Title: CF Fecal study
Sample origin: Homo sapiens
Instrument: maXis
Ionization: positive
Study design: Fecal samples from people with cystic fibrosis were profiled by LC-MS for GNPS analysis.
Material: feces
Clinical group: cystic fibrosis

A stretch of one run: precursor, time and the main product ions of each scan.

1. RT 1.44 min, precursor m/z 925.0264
321.9266=25 565.9717=19 677.9803=29 789.9886=48 790.9816=21 922.0128=999 922.8019=22 923.0140=237

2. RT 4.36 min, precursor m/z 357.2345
102.0662=95 124.0776=66 131.0691=44 133.0855=578 135.0976=56 144.0780=51 155.0975=343 158.9615=59 166.0876=74 168.1045=83
177.1118=715 178.1129=57 195.1230=44 199.1242=283 210.1167=81 219.1222=37 221.1365=252 222.1418=66 243.1511=137 244.1495=57
265.1624=153 283.1723=57 287.1884=83 296.1758=61 309.1890=59 318.1918=92 319.1993=48 340.2085=999 340.7108=138 341.2129=113
348.7232=69 353.2163=39

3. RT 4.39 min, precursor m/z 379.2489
102.0667=26 124.0783=47 133.0855=274 134.0872=31 146.0959=39 155.0986=144 166.0883=27 168.1048=28 177.1119=445 178.1155=35
188.1037=38 195.1223=35 199.1254=212 210.1172=29 221.1381=281 222.1395=27 239.1492=29 243.1502=153 265.1653=96 266.1654=27
287.1767=26 309.1902=32 318.1963=31 318.6966=22 340.2098=83 340.7093=24 353.2138=33 362.2216=999 362.7243=230 363.2245=56
370.7358=60 371.2316=65 371.7340=18 373.2117=23

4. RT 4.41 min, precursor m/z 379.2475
102.0673=143 111.0707=31 133.0855=662 134.0927=38 146.0933=53 151.0951=49 155.0988=223 164.0962=37 168.1050=32 175.0983=42
177.1108=611 178.1140=52 188.1006=44 190.1187=28 199.1240=301 221.1375=446 243.1508=206 254.1441=29 265.1622=257 266.1673=44
309.1887=60 318.1938=73 340.2075=74 353.2165=47 362.2213=999 362.7243=374 363.2247=112 363.7234=38 370.7355=168 371.2317=78
373.2150=41

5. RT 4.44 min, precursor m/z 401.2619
102.0661=54 111.0700=28 124.0791=59 131.0712=29 133.0860=351 146.0920=31 155.0985=155 177.1118=450 178.1135=42 195.1221=25
199.1256=170 221.1380=365 222.1411=44 232.1258=30 239.1508=27 243.1512=231 265.1637=177 283.1727=19 287.1764=23 309.1892=67
340.2072=43 353.2142=39 362.2219=66 362.7219=20 370.7358=20 384.2359=999 384.7369=267 385.2379=112 385.7371=29 392.7491=277
393.2492=99 393.7469=40 395.2243=33 397.2451=41

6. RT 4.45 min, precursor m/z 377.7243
102.0638=90 124.0789=82 133.0859=433 146.0919=89 155.0979=161 175.0923=45 177.1112=675 178.1137=61 199.1246=382 221.1381=389
243.1477=193 244.1524=47 265.1645=162 309.1959=52 318.1924=58 318.7007=56 327.2025=98 353.2210=52 362.2207=999 362.7253=164
370.7348=160 371.2415=47

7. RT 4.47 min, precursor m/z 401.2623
102.0669=41 124.0786=51 133.0858=325 146.0934=28 155.0984=142 175.0936=24 177.1112=432 178.1146=25 195.1223=41 199.1238=261
210.1138=30 219.1217=25 221.1380=340 222.1413=44 232.1324=22 243.1504=194 265.1636=137 266.1654=25 283.1739=26 287.1778=69
309.1900=50 340.2075=46 353.2175=55 362.2201=80 362.7221=31 384.2358=999 384.7362=276 385.2360=68 385.7355=27 392.7474=282
393.2454=99 393.7470=33 395.2241=36

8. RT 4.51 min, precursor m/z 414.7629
102.0663=211 124.0800=175 131.0693=76 133.0844=903 134.0859=110 146.0935=67 155.0977=388 156.1040=80 168.1094=71 175.0983=74
177.1117=999 178.1160=55 186.1198=51 199.1234=447 205.1274=85 219.1233=84 221.1381=739 222.1441=97 243.1510=334 265.1661=248
266.1680=66 309.1893=107 353.2178=132 371.2262=55 384.7301=100 406.2480=688 406.7438=199

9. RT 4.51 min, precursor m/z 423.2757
102.0666=98 124.0804=58 133.0857=391 134.0895=38 155.0985=131 177.1115=509 178.1156=34 188.1043=25 199.1253=221 221.1379=370
232.1263=25 239.1497=25 243.1510=235 244.1528=24 252.1666=31 265.1646=139 287.1752=31 309.1902=79 353.2149=66 362.2202=57
362.7235=26 384.2328=82 406.2486=999 406.7497=355 407.2509=124 414.7609=542 415.2611=271 415.7647=69 416.2596=26 417.2410=49
423.2733=27

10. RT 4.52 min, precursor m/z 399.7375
102.0661=37 124.0813=70 133.0857=293 134.0896=54 155.0960=179 168.1052=61 177.1105=491 178.1161=47 199.1240=192 221.1364=420
222.1452=52 243.1512=351 263.1431=84 265.1621=254 287.1780=59 309.1922=88 331.2048=62 340.2106=103 340.7080=58 362.2172=98
371.2204=45 384.2342=999 384.3804=71 384.7351=207 385.2420=85 392.7468=346 393.2437=67 393.7449=50 397.2410=81 398.2029=47

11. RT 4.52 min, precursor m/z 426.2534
102.0648=120 124.0789=126 133.0854=767 144.0737=214 155.0976=158 166.0899=265 177.1114=999 178.1155=122 188.1028=202 199.1248=345
210.1143=132 221.1365=399 222.1408=190 232.1296=166 243.1499=369 244.1499=90 252.1637=84 254.1394=101 265.1622=226 266.1670=113
276.1524=114 406.2495=498 406.7505=680 407.2491=450 407.7519=99 414.7629=209 415.2620=447 415.7640=296 416.2612=152 417.2393=351
417.7419=196

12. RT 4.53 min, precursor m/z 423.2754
102.0664=153 111.0748=38 124.0797=127 133.0852=580 146.0913=43 155.0984=118 177.1114=531 178.1130=37 188.0993=44 195.1223=36
199.1246=252 208.1363=35 221.1367=361 230.1515=44 232.1275=39 243.1492=267 252.1646=39 265.1638=125 287.1787=55 295.6874=47
309.1900=92 353.2173=47 362.2208=76 384.2339=74 384.7381=42 397.2413=38 406.2476=999 406.7485=327 407.2502=125 407.7528=47
414.7613=662 415.2615=233 415.7623=78 417.2406=41 423.2737=41

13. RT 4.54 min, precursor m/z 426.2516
102.0695=118 124.0774=83 133.0856=708 134.0871=150 144.0754=128 146.0899=106 155.0988=292 166.0887=174 177.1110=999 178.1147=146
188.1015=165 199.1235=359 210.1151=161 221.1366=515 222.1398=90 230.1538=80 232.1294=120 239.1521=98 243.1492=162 265.1596=150
287.1805=101 309.1897=92 353.2117=121 384.2249=81 406.2473=487 406.7476=514 407.2502=246 407.7524=166 414.7603=172 415.2614=239
415.7628=217 416.2571=89 417.2350=415 417.7428=85 423.7813=83 424.2719=105

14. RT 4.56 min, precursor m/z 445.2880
102.0673=60 124.0796=43 131.0705=42 133.0855=516 134.0882=32 155.0974=97 175.0951=45 177.1116=444 178.1144=53 199.1246=153
221.1370=390 230.1526=55 243.1507=227 252.1644=37 265.1628=141 287.1757=51 295.6870=58 309.1900=66 317.7025=32 353.2164=48
384.2350=50 397.2451=67 406.2457=74 406.7478=42 414.7563=36 428.2611=999 428.7632=440 429.2618=125 436.7745=902 437.2770=335
437.7765=139 439.2496=70 439.7531=34 445.2885=65

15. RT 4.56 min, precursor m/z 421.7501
102.0670=34 111.0712=34 117.0961=31 124.0773=46 131.0721=33 133.0841=280 155.0990=133 177.1119=326 178.1134=29 199.1237=187
200.1335=29 221.1373=347 222.1444=28 230.1580=36 243.1508=290 265.1636=164 274.1780=30 283.1806=34 287.1788=49 309.1859=64
310.1915=33 317.7034=35 353.2183=71 362.2220=50 384.2324=76 384.7317=29 392.7442=38 397.2409=39 406.2484=999 406.7495=322
407.2502=55 407.7538=41 414.7607=441 415.2628=151 415.7646=70 416.2625=30

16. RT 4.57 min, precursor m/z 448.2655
102.0652=153 124.0813=89 133.0855=999 134.0885=101 146.0928=72 155.0979=328 166.0876=88 175.0927=78 177.1114=744 178.1150=92
188.1024=138 199.1239=191 200.1250=72 208.1379=66 210.1154=77 221.1373=370 222.1396=87 232.1291=121 243.1519=216 252.1642=104
254.1409=100 265.1651=279 309.1866=82 384.7382=95 406.7478=82 428.2615=614 428.7617=824 429.2629=205 429.7664=115 436.7737=341
437.2754=600 437.7768=248 438.2794=70 439.2515=256 439.7526=187

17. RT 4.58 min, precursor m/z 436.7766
102.0672=92 124.0806=115 133.0858=749 146.0884=80 155.0979=221 175.0976=82 177.1111=999 178.1114=58 195.1208=70 199.1241=470
200.1338=52 221.1373=639 222.1433=53 239.1478=55 243.1501=370 255.1611=50 265.1632=364 283.1769=85 295.1848=64 309.1968=111
327.2029=62 353.2099=55 371.2270=67 384.2433=63 397.2400=75 428.2607=479 428.7630=71

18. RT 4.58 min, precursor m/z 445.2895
102.0666=109 124.0802=81 133.0856=488 134.0881=51 144.0776=43 155.0984=88 175.0955=37 177.1116=503 195.1238=42 199.1246=228
221.1378=366 222.1412=34 230.1518=37 239.1481=39 243.1508=246 252.1631=32 265.1634=208 274.1777=43 287.1762=70 295.6929=36
309.1911=69 317.7039=41 353.2188=60 384.2341=47 397.2433=42 406.2500=59 406.7448=40 428.2618=999 428.7626=417 429.2661=161
429.7659=44 436.7751=964 437.2765=354 437.7776=130 439.2534=70 445.2908=73

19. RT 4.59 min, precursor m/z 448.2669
102.0678=224 124.0798=96 131.0703=78 133.0855=810 134.0878=108 155.0982=234 177.1114=953 178.1146=130 188.1017=171 199.1242=288
210.1152=130 219.1230=78 221.1373=501 222.1389=132 230.1497=96 232.1290=146 243.1516=383 254.1435=82 265.1643=197 309.1871=122
354.2237=79 384.2359=109 406.2453=114 428.2612=696 428.7614=999 429.2621=239 429.7614=95 436.7729=444 437.2764=865 437.7740=202
438.2791=175 439.2500=345 439.7547=146 445.7892=82

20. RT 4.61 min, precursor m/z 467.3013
102.0669=103 124.0800=85 133.0854=519 134.0892=49 155.0973=38 177.1118=473 178.1159=72 199.1245=200 221.1388=444 222.1400=40
230.1520=43 239.1495=54 243.1508=200 252.1646=39 265.1626=186 274.1794=69 283.1768=41 287.1748=53 295.6925=102 309.1916=104
317.7051=38 353.2142=61 397.2426=40 406.2435=54 414.7615=39 415.2609=42 428.2615=66 450.2743=840 450.7744=456 451.2784=145
451.7825=60 458.7882=999 459.2881=540 459.7908=153 461.2648=60 467.2988=167

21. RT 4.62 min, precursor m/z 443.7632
102.0670=111 124.0781=67 133.0852=482 134.0891=54 155.0997=122 177.1121=355 178.1186=38 195.1237=51 199.1243=196 221.1375=253
222.1432=40 230.1460=50 243.1484=191 252.1638=53 265.1623=188 274.1788=37 283.1750=38 287.1763=84 295.6954=44 309.1908=52
317.6997=46 327.1967=39 353.2159=65 362.2160=34 384.2372=72 392.7472=44 397.2397=74 428.2615=999 428.7618=428 429.2664=93
436.7739=617 437.2749=281 437.7700=125

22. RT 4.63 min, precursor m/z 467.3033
102.0666=115 124.0800=75 133.0856=373 134.0895=32 146.0925=26 155.0987=87 177.1122=351 178.1173=27 199.1254=122 210.1164=24
221.1379=203 230.1516=30 243.1506=221 252.1661=31 265.1633=117 274.1780=31 287.1772=53 295.6905=47 309.1898=60 317.7015=28
353.2165=45 397.2413=42 406.2498=38 428.2587=32 436.7745=32 450.2751=584 450.7769=259 451.2744=88 451.7765=26 458.7891=999
459.2900=427 459.7905=139 460.2909=37 461.2657=68 461.7660=26 467.3017=94

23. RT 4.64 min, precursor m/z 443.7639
102.0659=99 111.0746=50 124.0782=90 133.0854=392 134.0904=49 146.0941=57 155.0981=92 158.9593=55 177.1120=466 194.1389=48
199.1232=387 210.1123=49 221.1366=370 222.1415=50 232.1312=44 243.1494=302 252.1662=52 265.1644=160 274.1853=55 287.1779=70
295.6930=63 296.1936=53 309.1961=139 353.2174=84 384.2301=76 397.2424=53 406.2446=109 406.7568=55 415.2486=47 428.2603=999
428.7646=391 429.2635=173 429.7717=46 436.7733=895 437.2716=343 437.7773=78

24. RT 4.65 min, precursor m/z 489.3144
102.0661=123 124.0808=89 131.0703=29 133.0857=532 134.0903=37 155.0969=48 177.1117=411 178.1151=37 199.1246=133 221.1373=243
222.1418=32 230.1536=36 243.1508=176 265.1635=180 274.1792=50 287.1745=42 295.6902=44 309.1874=54 317.7043=34 331.7114=27
353.2195=56 397.2453=33 428.2636=39 441.2703=29 458.7898=34 472.2872=455 472.7893=250 473.2899=75 480.8004=999 481.3032=514
481.8038=138 482.3035=58 483.2767=91 483.7812=61 489.3149=258

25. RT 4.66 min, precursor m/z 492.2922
102.0666=139 124.0795=132 133.0859=594 134.0888=50 155.0984=70 177.1120=390 199.1238=137 221.1388=253 222.1418=53 230.1529=61
232.1286=49 243.1517=169 252.1669=70 265.1649=160 274.1778=66 295.6902=57 296.1926=50 309.1896=58 353.2191=64 428.7645=50
459.2920=62 472.2870=396 472.7910=461 473.2912=191 473.7937=51 480.8014=841 481.3029=999 481.8032=375 482.3032=89 483.2786=196
483.7799=99 484.2852=63 489.3148=123 489.8138=269 490.3177=82 492.2916=53

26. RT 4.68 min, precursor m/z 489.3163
102.0671=88 124.0796=78 131.0697=29 133.0855=417 134.0877=41 146.0940=31 155.0978=44 177.1117=273 178.1130=24 199.1241=74
221.1378=184 243.1509=81 252.1648=30 265.1633=82 274.1778=25 287.1783=42 295.6896=54 309.1905=35 317.7037=23 353.2148=30
397.2435=23 428.2612=24 436.7740=22 450.2738=28 458.7839=24 459.2847=20 472.2875=409 472.7888=199 473.2894=59 473.7907=21
480.8014=999 481.3030=496 481.8026=182 482.3058=39 483.2778=73 489.3142=185

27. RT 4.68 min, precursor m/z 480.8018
102.0658=191 124.0790=176 133.0853=739 134.0876=53 146.0907=74 155.0979=229 175.0959=67 177.1118=999 178.1151=171 195.1263=70
199.1232=345 219.1239=57 221.1371=722 243.1505=257 244.1579=52 252.1630=95 265.1635=237 266.1732=54 295.6922=92 309.1886=116
317.7021=59 353.2166=126 397.2433=121 406.2469=67 428.2595=100 436.7815=60 472.2855=390 472.7869=197 473.2931=76 473.8033=56
480.8016=293

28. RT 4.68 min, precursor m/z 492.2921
102.0671=95 124.0796=104 133.0851=448 146.0942=58 155.0968=54 177.1114=393 178.1146=45 199.1240=125 210.1174=43 221.1369=271
230.1517=100 243.1495=173 252.1661=57 265.1646=169 274.1772=69 287.1775=41 295.6892=42 296.1895=40 309.1897=84 353.2176=52
428.2640=54 472.2858=407 472.7888=372 473.2894=135 473.7899=43 480.8015=783 481.3021=999 481.8015=264 482.3018=76 483.2803=169
483.7802=80 484.2778=53 489.3138=197 489.8150=214 490.3118=88 492.2918=63

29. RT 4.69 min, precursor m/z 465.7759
102.0674=106 124.0797=89 131.0710=47 133.0850=327 134.0898=45 155.1007=124 175.0947=35 177.1110=239 199.1241=165 221.1371=225
222.1394=27 230.1517=30 243.1476=175 265.1628=143 287.1816=48 295.6888=88 309.1895=69 353.2159=35 361.7298=28 384.2283=27
397.2392=29 405.7578=29 406.7525=52 428.2577=56 436.7764=55 441.2669=33 450.2755=603 450.7751=247 451.2727=36 458.7867=999
459.2885=302 459.7908=170 461.2664=31

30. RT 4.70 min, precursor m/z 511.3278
102.0672=82 124.0808=57 133.0857=354 134.0901=36 146.0924=26 155.0968=38 177.1118=230 199.1245=44 221.1376=115 243.1503=119
252.1640=28 265.1650=56 274.1791=28 287.1770=30 295.6889=79 296.1927=28 309.1894=43 353.2159=45 361.7289=21 450.2742=21
458.7821=36 472.2865=27 472.7883=22 480.8003=32 481.3022=21 494.3009=299 494.8006=150 495.3016=50 502.8145=999 503.3160=550
503.8172=209 504.3195=48 505.2904=44 505.7881=33 511.3259=335

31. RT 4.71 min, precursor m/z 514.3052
102.0666=94 124.0796=62 133.0854=498 134.0896=43 155.0975=63 177.1109=482 178.1145=55 199.1224=111 221.1381=223 222.1388=45
230.1528=63 243.1509=123 252.1654=61 265.1655=125 274.1797=51 295.6895=86 309.1909=45 317.7083=54 318.2046=50 458.7848=45
472.2888=39 494.3010=213 494.8012=305 495.3022=133 495.8035=45 502.8135=825 503.3164=999 503.8156=280 504.3148=101 505.2892=189
505.7968=81 511.3268=309 511.8274=495 512.3306=154 514.3056=62

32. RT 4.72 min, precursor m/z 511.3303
102.0670=105 124.0795=66 133.0856=370 134.0886=27 146.0936=24 155.0979=38 175.0969=16 177.1122=169 178.1148=16 199.1253=35
221.1378=175 230.1531=20 243.1502=60 252.1643=18 265.1635=65 274.1774=21 287.1771=19 295.6911=56 296.1913=17 309.1911=33
317.7017=25 353.2152=25 397.2433=17 458.7854=28 472.2874=18 480.7981=26 494.3007=268 494.8034=147 495.3040=49 502.8158=999
503.3157=472 503.8196=181 504.3186=40 505.2917=50 505.7889=29 511.3286=378

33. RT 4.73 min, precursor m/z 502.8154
102.0658=188 117.0887=92 124.0812=138 131.0719=98 133.0849=774 134.0880=82 155.0993=155 177.1110=999 199.1240=235 208.1407=80
221.1369=509 222.1436=87 243.1487=483 252.1632=148 265.1630=225 287.1754=75 295.6862=150 309.1849=169 317.7071=106 353.2161=101
397.2420=110 398.2487=79 435.7502=76 441.2628=94 450.2671=115 472.2854=91 480.7925=96 491.7650=68 494.2994=364 494.8022=240
495.3017=90 502.8121=481

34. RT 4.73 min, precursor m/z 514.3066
102.0671=130 124.0793=75 133.0854=495 134.0876=42 144.0750=40 155.0969=84 175.0945=34 177.1118=298 178.1148=34 199.1247=105
221.1365=165 243.1507=98 252.1624=46 265.1630=120 274.1808=71 295.6888=41 296.1881=34 309.1895=39 317.7019=44 353.2193=40
397.2409=42 472.7875=36 481.3022=38 494.3021=230 494.8018=280 495.3023=99 502.8144=543 503.3164=999 503.8181=335 504.3174=104
505.2919=137 505.7917=106 511.3271=187 511.8284=402 512.3298=86 514.3044=112

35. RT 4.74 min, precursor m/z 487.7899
102.0667=99 124.0801=66 133.0868=297 134.0906=39 146.0928=62 155.0975=52 168.1052=34 177.1117=341 178.1144=31 195.1187=48
199.1241=96 221.1364=254 222.1417=43 243.1509=166 252.1658=33 265.1616=58 274.1755=77 287.1776=66 288.1711=31 295.6902=70
309.1892=65 317.7043=53 353.2154=75 361.7320=32 397.2399=33 428.7625=32 436.7711=42 437.2766=32 458.7856=79 472.2863=423
472.7874=168 473.2852=71 480.8006=999 481.3018=526 481.7998=162 482.3065=71

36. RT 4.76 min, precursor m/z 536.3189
102.0669=98 124.0802=96 131.0696=36 133.0857=466 134.0881=66 155.0976=49 177.1117=410 178.1140=40 199.1257=41 221.1383=159
230.1531=39 243.1506=82 252.1645=44 265.1650=96 274.1777=49 295.6895=40 296.1940=41 309.1880=58 317.7048=40 339.7179=42
353.2169=44 516.3138=170 516.8148=206 517.3161=109 524.8276=826 525.3293=999 525.8306=323 526.3306=95 526.8306=32 527.3058=130
527.8044=82 528.3083=42 533.3406=381 533.8421=480 534.3431=226 536.3208=97

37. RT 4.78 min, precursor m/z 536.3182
102.0666=164 117.0919=42 124.0795=107 133.0851=659 155.0987=136 175.0957=62 177.1114=395 178.1156=87 199.1237=113 221.1376=243
230.1557=55 243.1501=93 265.1631=95 266.1658=46 274.1787=63 295.6912=98 296.1906=65 309.1916=70 317.7041=56 494.3049=42
502.8145=59 503.3107=51 516.3141=299 516.8165=257 517.3217=92 524.8274=850 525.3292=999 525.8299=580 526.3344=170 526.8303=42
527.3060=213 527.8006=81 533.3416=546 533.8428=601 534.3417=343 536.3177=132

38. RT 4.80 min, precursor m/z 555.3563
102.0667=127 111.0718=20 124.0801=99 131.0694=28 133.0858=391 134.0890=18 146.0928=39 155.0977=46 177.1114=197 178.1135=18
199.1247=32 221.1375=111 243.1505=51 252.1655=19 265.1635=47 274.1790=16 295.6899=50 309.1903=28 317.7031=24 353.2185=22
361.7291=17 397.2426=18 494.3020=17 502.8136=18 524.8225=28 525.3286=21 538.3261=137 538.8270=102 539.3285=31 546.8416=999
547.3425=649 547.8438=181 548.3448=45 549.3167=44 549.8185=18 555.3547=784

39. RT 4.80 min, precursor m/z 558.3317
102.0664=166 124.0796=113 133.0856=718 134.0883=51 144.0760=42 155.0979=75 175.0962=38 177.1116=458 178.1155=37 199.1248=80
221.1375=223 243.1504=99 252.1644=47 265.1632=107 274.1775=53 295.6890=74 296.1907=36 309.1895=73 317.7010=77 353.2145=75
524.8234=49 538.3260=200 538.8278=182 539.3264=74 546.8395=999 547.3425=927 547.8440=663 548.3458=128 548.8474=57 549.3162=160
549.8201=129 550.3177=54 555.3526=799 555.8547=853 556.3554=526 558.3352=115

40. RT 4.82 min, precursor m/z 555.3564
102.0663=153 111.0719=19 117.0903=16 124.0797=94 131.0698=23 133.0858=601 134.0887=40 146.0931=41 155.0976=47 175.0960=20
177.1121=257 178.1155=38 199.1228=36 221.1370=109 243.1506=49 265.1632=59 274.1778=32 295.6907=60 309.1932=39 317.7050=31
318.2040=17 339.7155=23 353.2181=23 383.7423=18 397.2419=18 524.8292=32 538.3249=152 538.8278=88 539.3273=26 546.8414=970
547.3428=675 547.8430=190 548.3436=64 549.3171=44 549.8196=32 555.3541=999
